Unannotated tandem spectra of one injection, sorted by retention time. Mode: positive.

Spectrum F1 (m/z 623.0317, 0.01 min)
-----
289.9417:6
331.9526:10
351.9600:7
393.9695:19
413.9771:13
415.9728:14
455.9870:19
457.9846:6
475.9937:20
477.9880:40
540.0054:100
541.0098:12
558.0162:33
623.0316:98
-----

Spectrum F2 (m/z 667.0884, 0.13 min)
-----
167.0281:3
300.9155:3
393.9706:4
415.9707:3
540.0123:11
558.0230:5
621.9378:5
622.0273:100
623.0266:18
625.0540:4
-----

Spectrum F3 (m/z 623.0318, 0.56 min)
-----
289.9438:6
331.9537:13
351.9587:8
393.9691:23
413.9759:14
415.9726:14
455.9865:17
457.9828:5
475.9936:23
477.9886:43
540.0062:100
541.0094:15
558.0170:34
623.0322:99
-----

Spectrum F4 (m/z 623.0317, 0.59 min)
-----
289.9433:7
290.9270:6
331.9532:11
351.9598:8
393.9700:21
413.9760:15
415.9723:14
455.9870:19
475.9930:21
477.9886:37
540.0062:100
541.0108:14
558.0164:33
623.0320:97
-----

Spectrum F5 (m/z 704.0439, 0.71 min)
-----
332.0813:5
390.7629:5
429.9104:4
602.0170:4
644.0120:100
645.0144:14
646.0233:5
-----

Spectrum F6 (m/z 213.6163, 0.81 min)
-----
95.0626:3
110.0733:100
111.0748:5
112.0886:4
115.0879:3
129.1032:4
152.0709:6
156.0780:34
162.1039:12
166.0620:3
169.0986:4
185.1057:8
207.1240:10
211.1196:25
-----

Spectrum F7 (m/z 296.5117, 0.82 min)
-----
110.0731:90
129.1038:22
130.0521:13
147.0787:13
156.0770:26
176.1192:25
183.1500:21
221.1398:17
231.1241:100
232.1255:12
235.1181:22
249.1022:20
249.1353:43
284.1338:34
-----

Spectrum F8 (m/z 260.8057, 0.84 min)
-----
95.0629:8
110.0732:100
112.0891:12
129.1046:16
156.0776:67
162.1036:15
166.0631:7
207.1248:27
209.0923:6
217.1084:10
235.1190:55
236.1209:7
249.1474:9
253.1300:16
-----

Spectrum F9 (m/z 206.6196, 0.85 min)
-----
95.0649:3
110.0733:100
111.0754:5
116.0737:3
129.1031:8
130.0534:5
130.0885:5
131.0882:3
147.0792:3
156.0793:6
162.1021:3
175.0985:5
175.1207:5
176.1182:10
-----

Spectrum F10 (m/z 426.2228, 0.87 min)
-----
110.0742:12
156.0780:14
177.0607:16
191.0777:100
192.0786:5
207.1230:5
211.1197:3
220.9329:5
223.0543:5
228.1444:6
235.1173:9
253.1292:8
292.1245:4
359.1656:4
-----

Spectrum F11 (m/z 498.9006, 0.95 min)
-----
158.9646:100
177.0567:8
191.0751:26
226.9525:58
273.0921:8
335.0998:9
347.1692:8
359.1662:7
363.1588:8
365.1038:8
430.2025:41
431.2097:12
432.2566:13
497.2947:10
-----

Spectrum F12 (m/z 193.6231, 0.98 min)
-----
110.0732:69
116.0718:16
122.0715:19
129.1036:62
130.0941:13
139.0880:15
140.0837:13
156.0754:18
158.0952:30
167.0919:9
175.1192:100
176.1190:11
187.1076:55
188.1108:9
-----

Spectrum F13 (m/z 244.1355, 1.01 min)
-----
110.0746:7
130.0517:15
141.0670:64
142.0696:10
147.0770:8
167.0802:9
169.0636:8
170.0694:25
185.0928:15
197.1283:11
209.0931:7
225.1241:100
226.1263:28
242.1505:8
-----

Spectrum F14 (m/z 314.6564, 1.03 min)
-----
127.0879:99
129.1038:38
141.0673:15
143.0824:44
155.0827:26
158.0931:44
159.0774:34
171.0772:71
175.1199:100
187.0727:18
189.0883:56
226.1188:16
269.1253:21
300.1187:37
-----

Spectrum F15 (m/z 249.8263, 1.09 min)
-----
110.0732:49
112.0876:18
115.0883:9
118.0882:11
129.1038:10
176.1193:22
195.1138:16
205.1084:13
214.1303:9
221.1407:10
229.1542:13
231.1243:100
232.1279:14
238.1666:9
-----

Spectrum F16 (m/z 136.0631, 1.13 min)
-----
109.0524:6
119.0368:100
120.0379:7
136.0631:83
-----

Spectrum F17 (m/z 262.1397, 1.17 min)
-----
102.0583:2
106.0514:4
110.0722:10
116.0726:2
120.0840:3
125.0700:2
129.1039:100
130.0499:4
130.0878:3
130.1064:11
136.0760:7
185.0592:9
187.1075:4
199.1101:6
-----

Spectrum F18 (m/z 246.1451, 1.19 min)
-----
110.0737:100
127.0898:10
130.0536:10
133.0616:19
141.1016:7
148.0619:13
156.0781:8
166.0624:13
175.1183:7
176.1197:20
209.1180:6
231.1255:43
232.1263:11
235.1197:12
-----

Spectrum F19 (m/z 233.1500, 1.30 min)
-----
110.0727:100
113.0715:5
129.1046:7
138.0651:7
141.0682:6
149.0734:6
152.0710:5
154.0739:6
162.1060:13
184.9581:10
202.9657:23
207.1264:13
217.1109:20
218.0921:5
-----

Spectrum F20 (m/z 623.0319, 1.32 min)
-----
331.9535:9
351.9601:7
373.9632:5
393.9705:18
413.9758:13
415.9719:11
455.9869:17
475.9923:20
477.9886:34
478.9888:4
540.0057:88
541.0101:11
558.0176:31
623.0311:100
-----

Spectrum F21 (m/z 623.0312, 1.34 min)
-----
289.9443:6
331.9535:15
351.9612:9
393.9715:21
413.9746:13
415.9724:15
455.9874:17
457.9844:7
475.9930:23
477.9881:38
540.0055:100
541.0062:12
558.0165:34
623.0327:93
-----

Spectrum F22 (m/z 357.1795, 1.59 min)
-----
110.0727:44
127.0883:18
129.1038:42
130.0885:14
143.0827:13
147.1140:19
171.0766:12
181.0977:100
187.1092:40
197.1030:14
209.0921:44
244.1332:14
244.1642:15
355.1973:81
-----

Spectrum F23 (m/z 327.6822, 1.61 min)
-----
110.0733:100
111.0754:7
129.1039:15
156.0781:9
169.0611:5
175.1192:6
181.1106:7
187.0731:6
209.1026:18
213.1234:5
227.1141:73
228.1169:8
241.1191:6
298.1389:13
-----

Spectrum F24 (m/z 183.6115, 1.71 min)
-----
110.0733:100
111.0757:7
114.0559:3
116.0732:5
119.0507:3
136.0764:4
156.0770:8
157.0993:3
-----

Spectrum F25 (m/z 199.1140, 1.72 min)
-----
110.0732:100
111.0758:8
138.0687:3
156.0795:3
166.0618:6
178.1358:9
181.1086:7
190.1330:3
197.0934:5
-----

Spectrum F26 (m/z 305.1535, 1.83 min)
-----
110.0740:5
129.1040:3
136.0769:25
150.0574:3
173.1274:11
185.0969:11
201.1258:5
203.1039:11
209.1042:15
227.1142:100
228.1165:14
244.1404:77
245.1414:8
275.1520:4
-----

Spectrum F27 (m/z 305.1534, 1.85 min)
-----
136.0770:24
137.0802:3
138.0673:4
173.1281:16
185.0965:12
201.1241:5
202.1204:4
203.1019:9
209.1035:13
227.1139:100
228.1168:14
244.1402:66
245.1434:7
275.1497:4
-----

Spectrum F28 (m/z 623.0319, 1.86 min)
-----
289.9427:7
331.9546:11
351.9588:9
393.9706:23
413.9757:14
415.9714:13
455.9867:17
457.9858:7
475.9922:24
477.9898:34
540.0061:99
541.0104:12
558.0167:35
623.0319:100
-----

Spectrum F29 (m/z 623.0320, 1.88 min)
-----
289.9448:5
331.9522:12
351.9606:8
393.9690:24
413.9766:12
415.9712:14
455.9866:21
457.9816:6
475.9935:24
477.9891:37
540.0054:95
541.0099:14
558.0173:31
623.0316:100
-----

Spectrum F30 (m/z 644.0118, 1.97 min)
-----
175.1226:17
254.1487:9
268.1300:9
299.1318:10
390.1582:15
456.2232:30
470.1873:16
470.2208:13
487.2139:100
488.2155:22
489.2151:9
511.2501:14
544.2410:12
644.0110:34
-----

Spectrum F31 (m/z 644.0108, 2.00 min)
-----
127.0902:7
171.0748:8
231.1292:7
244.1289:11
254.1490:10
390.1692:10
456.2190:14
470.1866:11
487.2129:100
488.2139:30
489.2109:7
544.2288:16
642.2994:9
644.0076:29
-----

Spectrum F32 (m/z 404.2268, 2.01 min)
-----
110.0747:19
130.0505:12
147.0785:40
186.0885:7
227.1029:30
231.1237:25
244.1301:100
245.1322:11
249.1345:7
266.1246:11
266.1606:14
299.1745:7
323.1467:9
394.2184:7
-----

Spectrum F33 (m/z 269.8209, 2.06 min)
-----
101.0728:24
110.0726:100
127.0883:78
129.1063:24
130.0523:29
155.0849:45
166.0622:19
169.1715:20
215.1405:83
231.1257:73
249.1345:72
260.1171:20
266.1268:37
266.1629:39
-----

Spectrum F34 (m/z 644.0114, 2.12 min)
-----
127.0866:17
155.0834:15
171.0759:16
203.0993:13
231.1241:26
244.1253:11
268.1280:20
373.1632:10
457.2097:13
486.2162:58
487.2175:44
488.2204:12
642.3165:15
644.0103:100
-----

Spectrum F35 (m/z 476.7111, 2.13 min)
-----
129.1051:20
143.1201:40
157.1342:100
171.0766:12
185.1285:29
186.1229:12
196.1080:12
226.1192:20
227.0634:12
299.1722:24
327.1702:15
355.1628:12
390.2021:13
459.2219:19
-----

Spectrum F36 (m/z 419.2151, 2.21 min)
-----
127.0883:9
129.1026:15
155.0815:14
171.0784:20
187.1079:100
188.1126:10
197.1023:36
214.1287:21
228.1356:12
244.1282:12
268.1265:12
357.1773:11
384.1990:36
385.2032:13
-----

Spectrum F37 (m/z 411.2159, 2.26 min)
-----
129.1035:100
147.1147:17
155.0827:37
157.1340:18
173.1286:17
187.1081:63
226.1179:18
244.1297:38
262.1408:26
310.1759:20
311.1787:17
365.1808:16
368.2031:18
409.2115:30
-----

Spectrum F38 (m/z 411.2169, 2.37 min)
-----
136.0784:9
143.0834:9
147.1198:10
155.0815:21
187.1083:100
211.1103:8
228.1357:12
233.1367:11
245.1371:8
262.1451:9
311.1772:27
357.1748:10
368.2017:22
380.2348:8
-----

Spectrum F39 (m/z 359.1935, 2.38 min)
-----
110.0732:4
129.1046:9
130.0487:5
136.0773:7
143.1191:18
144.1181:4
148.0611:7
183.1500:52
184.1534:9
189.0876:100
190.0892:9
191.0923:4
211.1432:8
261.1463:7
-----

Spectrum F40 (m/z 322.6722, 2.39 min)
-----
115.0870:13
116.0729:12
141.0671:11
143.0827:32
143.1192:100
158.0933:29
159.0775:20
171.0772:44
175.1201:76
187.0728:24
227.1022:12
269.1248:18
300.1207:22
304.1621:17
-----

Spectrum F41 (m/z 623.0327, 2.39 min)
-----
287.9467:5
289.9447:7
331.9535:9
351.9613:7
393.9699:19
413.9765:11
415.9721:14
455.9870:16
475.9944:21
477.9882:40
540.0067:93
541.0085:14
558.0161:31
623.0328:100
-----

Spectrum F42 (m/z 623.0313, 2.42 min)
-----
289.9442:6
331.9544:10
351.9607:9
393.9702:22
413.9761:15
415.9723:12
455.9856:16
457.9833:5
475.9938:25
477.9892:38
540.0057:100
541.0090:10
558.0181:34
623.0330:92
-----

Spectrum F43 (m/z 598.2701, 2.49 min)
-----
141.0647:14
147.0789:25
159.0777:38
187.0707:24
244.1291:100
245.1284:18
301.1427:9
329.1605:10
414.1984:21
430.2276:19
511.2526:19
515.2241:28
516.2305:10
598.2660:10
-----

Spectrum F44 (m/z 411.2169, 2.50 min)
-----
127.0881:12
155.0832:18
187.1079:100
188.1111:6
211.1022:6
219.1373:6
228.1339:7
233.1316:7
244.1302:12
311.1805:15
323.1809:9
340.2099:11
368.2014:21
369.2060:6
-----

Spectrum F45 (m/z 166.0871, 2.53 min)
-----
103.0565:68
104.0592:7
120.0823:100
121.0847:11
-----

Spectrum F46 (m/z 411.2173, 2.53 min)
-----
127.0886:10
136.0782:9
155.0811:19
171.0774:8
181.0985:9
187.1079:100
188.1106:12
219.1344:10
228.1344:8
233.1335:9
244.1293:9
311.1821:20
340.2071:15
368.2036:29
-----

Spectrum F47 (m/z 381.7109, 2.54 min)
-----
119.0515:7
129.1036:31
136.0770:100
137.0802:8
147.0459:14
181.0972:18
211.1206:4
215.1394:36
216.1431:5
239.1161:8
239.1501:22
240.1342:21
343.2317:6
351.1672:4
-----

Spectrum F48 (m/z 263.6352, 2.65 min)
-----
102.0567:5
110.0731:100
143.1197:12
156.0774:6
157.1340:6
166.0626:7
181.1091:9
209.1046:17
223.1565:6
227.1145:85
228.1163:11
234.1243:7
244.1672:9
251.1502:6
-----

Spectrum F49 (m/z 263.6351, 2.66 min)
-----
110.0730:100
111.0767:5
143.1187:10
156.0779:7
166.0611:9
181.1087:8
209.1035:18
223.1568:6
227.1139:84
228.1175:10
234.1214:7
244.1634:8
245.1390:6
251.1500:11
-----

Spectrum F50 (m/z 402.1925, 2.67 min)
-----
129.1021:37
130.0510:67
148.0614:100
173.0899:54
181.1349:36
183.1504:42
235.0930:80
240.1310:35
245.0768:36
258.1456:47
332.1439:41
355.1620:35
356.1449:38
373.1716:78
-----

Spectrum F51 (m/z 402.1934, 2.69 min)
-----
102.0593:36
129.1019:48
130.0534:40
148.0617:100
173.0930:36
185.0919:47
199.0734:29
217.0809:55
235.0933:48
240.1358:42
258.1422:34
332.1414:41
356.1489:37
373.1736:72
-----

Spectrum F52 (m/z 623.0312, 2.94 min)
-----
289.9444:8
331.9519:14
351.9602:8
393.9702:24
413.9764:17
415.9709:13
455.9867:19
457.9835:8
475.9947:23
477.9888:38
540.0057:97
541.0060:14
558.0172:31
623.0326:100
-----

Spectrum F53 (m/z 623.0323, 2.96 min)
-----
331.9531:11
351.9619:6
393.9713:20
413.9776:12
415.9723:12
455.9877:17
457.9843:7
475.9937:22
477.9897:32
478.9886:6
540.0060:86
541.0074:12
558.0171:31
623.0323:100
-----

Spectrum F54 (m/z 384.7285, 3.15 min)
-----
110.0728:100
129.1044:26
130.0527:21
147.0770:22
183.1522:28
211.1467:20
226.1560:19
227.1028:38
231.1244:100
235.1163:24
266.1265:19
270.1911:28
286.1484:33
365.2276:19
-----

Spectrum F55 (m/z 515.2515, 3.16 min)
-----
110.0728:20
127.0886:24
129.1025:29
141.1071:17
147.0757:14
155.0816:47
169.0988:18
186.1247:33
211.1447:17
231.1256:30
244.1291:48
270.1882:26
302.1357:100
303.1368:28
-----

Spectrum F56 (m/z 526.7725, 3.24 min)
-----
110.0736:22
166.0557:5
203.1026:100
223.1570:32
239.1474:7
240.1322:7
244.1293:22
244.1635:8
251.1487:15
301.1532:5
341.2157:27
342.2233:7
361.1962:18
501.2331:7
-----

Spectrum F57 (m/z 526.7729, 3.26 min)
-----
110.0735:16
129.1026:10
171.0770:6
187.1086:5
203.1036:100
204.1030:6
223.1560:31
240.1344:7
244.1312:12
244.1653:6
251.1506:15
341.2175:12
361.1974:12
379.2002:5
-----

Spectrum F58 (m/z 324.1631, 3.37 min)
-----
110.0728:11
112.0872:4
120.0807:7
129.1021:5
183.1503:12
200.1501:6
213.0881:9
227.1098:4
229.1554:9
231.1239:10
244.1360:5
255.1094:8
272.1353:100
273.1376:12
-----

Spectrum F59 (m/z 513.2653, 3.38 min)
-----
110.0752:38
127.0878:63
129.1041:25
155.0832:100
156.0847:19
171.0768:25
203.1036:51
215.1395:90
226.1551:26
236.1383:21
244.1655:30
260.1237:26
268.1312:18
385.2059:40
-----

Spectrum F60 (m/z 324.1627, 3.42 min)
-----
112.0892:4
178.0909:6
183.1492:7
200.1509:11
210.0897:8
213.0874:9
229.1553:9
254.1235:4
255.1098:6
269.1615:5
271.1525:7
272.1354:100
273.1372:13
292.1643:4
-----

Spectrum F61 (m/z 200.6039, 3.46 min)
-----
103.0569:15
110.0734:80
111.0756:3
114.9716:2
120.0821:100
121.0847:8
132.0835:2
138.0684:2
146.9615:3
153.9575:2
162.1028:18
166.0621:4
170.0570:3
-----

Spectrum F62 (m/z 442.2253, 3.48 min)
-----
143.0827:9
147.0778:19
171.0778:22
173.1291:14
175.1194:12
213.0878:7
227.1031:9
230.1132:37
244.1289:100
245.1312:6
303.1766:13
399.1967:10
416.2245:48
417.2267:10
-----

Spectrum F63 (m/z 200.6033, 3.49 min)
-----
103.0565:27
104.0617:3
110.0732:87
111.0767:6
120.0822:100
121.0856:10
130.0665:6
131.0514:2
146.9606:3
153.9545:3
162.1033:13
166.0596:3
170.0614:3
174.1329:4
-----

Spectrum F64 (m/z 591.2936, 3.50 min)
-----
110.0733:18
157.0980:10
185.0928:25
223.1552:39
235.0926:24
251.1508:26
332.1441:100
333.1480:14
361.1979:11
379.2076:9
411.7260:8
424.7158:19
425.2177:7
591.2927:45
-----

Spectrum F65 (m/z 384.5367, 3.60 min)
-----
101.0726:21
110.0730:72
155.0938:43
183.1498:27
199.1083:20
217.1186:52
235.1190:38
237.1266:22
249.0979:26
259.1353:66
266.1244:100
296.1605:26
315.1530:43
363.1778:77
-----

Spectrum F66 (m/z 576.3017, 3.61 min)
-----
110.0733:6
155.0933:6
217.1185:43
235.1189:13
266.1243:20
314.1705:100
315.1702:18
363.1778:24
405.7218:8
419.7183:13
420.2205:6
500.2358:8
573.3145:11
576.3018:14
-----

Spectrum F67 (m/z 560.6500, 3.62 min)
-----
129.1039:14
157.1344:48
171.0779:30
185.1283:11
203.1036:8
217.1186:100
218.1213:11
226.1552:7
244.1289:12
256.1655:11
284.1604:18
343.1587:7
373.2077:52
374.2096:11
-----

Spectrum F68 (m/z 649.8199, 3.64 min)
-----
217.1181:31
285.1010:9
314.1703:100
315.1735:18
363.1773:6
388.1693:16
388.6713:7
413.1597:10
493.2380:12
493.7393:7
573.3137:6
646.3293:6
647.3299:7
649.8198:19
-----

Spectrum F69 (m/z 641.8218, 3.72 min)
-----
217.1185:32
235.1187:6
269.1061:17
314.1701:100
315.1732:16
363.1772:9
380.1711:15
380.6729:6
397.1643:14
471.2405:5
485.2391:11
485.7411:7
573.3133:8
641.8224:20
-----

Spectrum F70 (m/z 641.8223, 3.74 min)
-----
217.1185:34
235.1186:6
269.1066:17
314.1706:100
315.1744:16
363.1771:11
380.1712:14
380.6725:6
397.1645:15
485.2408:11
485.7409:5
573.3152:8
631.2773:5
641.8228:14
-----

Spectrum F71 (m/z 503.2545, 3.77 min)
-----
129.1042:62
145.0986:57
155.0825:44
171.0776:100
175.1188:43
185.0930:41
202.1188:32
244.1300:45
270.1456:37
345.1762:92
388.1820:31
441.2449:48
458.2720:83
501.2662:33
-----

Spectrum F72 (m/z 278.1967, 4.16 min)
-----
120.0819:11
129.1036:62
130.1058:6
136.0770:4
181.1331:4
183.1484:13
210.1603:16
211.1465:4
228.1707:30
229.1547:100
230.1576:13
231.1120:5
254.1506:10
256.1650:25
-----

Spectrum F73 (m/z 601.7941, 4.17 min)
-----
171.0768:15
203.1030:80
226.1197:10
244.1285:16
245.1128:21
260.1227:19
261.1262:9
288.1552:12
355.1609:7
373.1706:100
374.1734:18
472.2387:12
547.2585:8
599.3304:28
-----

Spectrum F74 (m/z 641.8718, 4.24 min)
-----
147.0772:11
173.1290:7
201.1231:4
226.1192:5
227.1032:6
244.1292:100
245.1316:12
258.1446:14
314.1700:3
329.1813:11
373.1710:4
375.1880:3
440.2495:4
472.2404:6
-----

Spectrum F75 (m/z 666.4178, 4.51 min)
-----
161.0929:6
169.1345:8
197.1285:9
213.1601:7
244.1292:11
258.1446:100
259.1476:13
310.2121:14
341.1816:18
342.1858:3
409.2798:7
454.2651:19
455.2690:5
666.4146:7
-----

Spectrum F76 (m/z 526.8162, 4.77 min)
-----
155.0828:6
169.1346:4
183.1507:4
229.1550:100
230.1581:13
313.6925:6
342.2031:4
376.2191:5
398.7455:5
410.2501:3
441.7637:11
442.2660:4
523.3354:4
526.8184:4
-----

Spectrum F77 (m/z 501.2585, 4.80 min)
-----
136.0770:8
155.0826:18
183.1497:20
213.0871:27
217.1339:9
229.1550:8
230.1135:100
231.1176:9
233.1282:14
245.1282:8
252.1338:10
261.1223:11
337.2220:25
365.2189:12
-----

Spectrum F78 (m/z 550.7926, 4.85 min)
-----
136.0772:13
155.0824:9
183.1501:11
213.0874:13
217.1339:12
230.1139:100
231.1171:11
235.1446:16
245.1289:10
252.1344:10
263.1394:9
337.2229:31
365.2181:24
399.2025:7
-----

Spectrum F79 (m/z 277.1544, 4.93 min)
-----
107.0510:48
108.0554:6
113.0360:6
114.0454:8
119.0512:18
121.0676:6
135.0676:8
136.0768:100
137.0804:13
171.1139:16
204.1389:61
205.1444:11
232.1335:7
249.1592:8
-----

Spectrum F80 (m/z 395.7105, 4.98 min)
-----
116.0709:20
120.0823:42
136.0771:78
155.0823:46
217.1341:97
229.1548:84
233.1284:77
245.1278:100
246.1342:16
261.1238:87
290.1496:18
302.1513:33
318.1432:31
387.2039:15
-----

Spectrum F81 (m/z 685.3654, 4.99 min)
-----
169.1338:17
212.1040:11
217.0826:11
229.1553:100
230.1591:10
244.1290:7
245.1189:7
265.1287:10
293.1235:8
338.1357:10
409.2057:8
534.2217:10
572.2823:10
685.3674:87
-----

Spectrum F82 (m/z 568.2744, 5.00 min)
-----
141.1044:10
155.0830:9
169.0975:14
183.1135:9
186.1241:100
187.1260:11
214.1185:24
230.1139:27
266.1499:11
284.1238:52
369.2126:15
397.2069:31
398.2127:9
496.2757:16
-----

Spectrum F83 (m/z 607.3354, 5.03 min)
-----
136.0770:8
155.0824:5
183.1501:10
185.1657:10
213.0872:11
213.1598:15
217.1344:6
230.1137:100
231.1169:11
245.1288:6
252.1341:5
337.2227:22
365.2179:19
594.3243:8
-----

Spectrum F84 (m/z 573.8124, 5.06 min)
-----
171.1499:46
199.1083:14
199.1440:22
217.1338:9
227.1027:20
245.1266:9
342.1799:11
344.1802:32
426.2167:28
426.7182:13
455.2645:15
474.7432:100
475.2455:52
475.7457:18
-----

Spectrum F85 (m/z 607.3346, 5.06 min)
-----
136.0766:8
183.1502:10
185.1661:11
213.0876:10
213.1597:13
217.1336:8
230.1132:100
231.1163:10
245.1277:7
252.1355:6
337.2223:22
365.2177:16
399.2018:6
594.3246:6
-----

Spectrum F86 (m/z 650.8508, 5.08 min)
-----
173.1297:9
183.1497:5
201.1234:25
213.0878:9
230.1135:100
231.1158:11
245.1283:6
252.1337:5
300.1908:23
337.2230:18
365.2175:18
366.2202:5
594.3240:13
609.3384:10
-----

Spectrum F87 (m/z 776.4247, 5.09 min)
-----
230.1137:12
245.1133:100
246.1160:11
296.1960:6
331.1602:10
395.2642:6
455.2632:6
583.3236:27
584.3257:9
626.3490:10
707.4099:13
708.4075:6
725.4196:29
726.4215:12
-----

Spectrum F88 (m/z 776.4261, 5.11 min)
-----
230.1133:13
245.1130:100
246.1166:13
279.0911:16
296.1966:8
331.1610:11
351.2022:14
496.2753:9
583.3232:26
584.3244:9
626.3490:9
707.4083:12
725.4186:31
726.4227:12
-----

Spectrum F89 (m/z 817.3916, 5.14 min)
-----
129.1037:10
228.1709:12
244.1294:17
259.0918:11
482.1891:10
580.1644:11
629.2417:54
630.2434:15
680.3961:12
727.2190:100
728.2225:33
768.4054:10
808.4910:16
817.3927:19
-----

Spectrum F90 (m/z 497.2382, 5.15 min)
-----
116.0722:100
136.0771:62
183.1495:29
185.0568:15
230.0774:46
233.1289:58
243.1089:16
247.1044:33
261.1230:28
266.1126:29
279.1338:19
341.1089:14
351.2022:30
358.1346:68
-----

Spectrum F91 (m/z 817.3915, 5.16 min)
-----
129.1041:11
228.1701:13
229.1548:11
230.1142:14
244.1289:59
245.1173:13
580.1658:10
629.2399:56
630.2469:16
680.3992:14
727.2184:100
728.2205:30
808.4923:17
817.3980:12
-----

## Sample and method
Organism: Staphylococcus aureus
Mass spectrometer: maXis
This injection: treatment: monoculture; setting: anaerobic culture; medium: BHI liquid medium; strain: JE2; material: culture supernatant XAD16 extract; method: C18 reversed phase, ESI positive, maXis Q-TOF
Study: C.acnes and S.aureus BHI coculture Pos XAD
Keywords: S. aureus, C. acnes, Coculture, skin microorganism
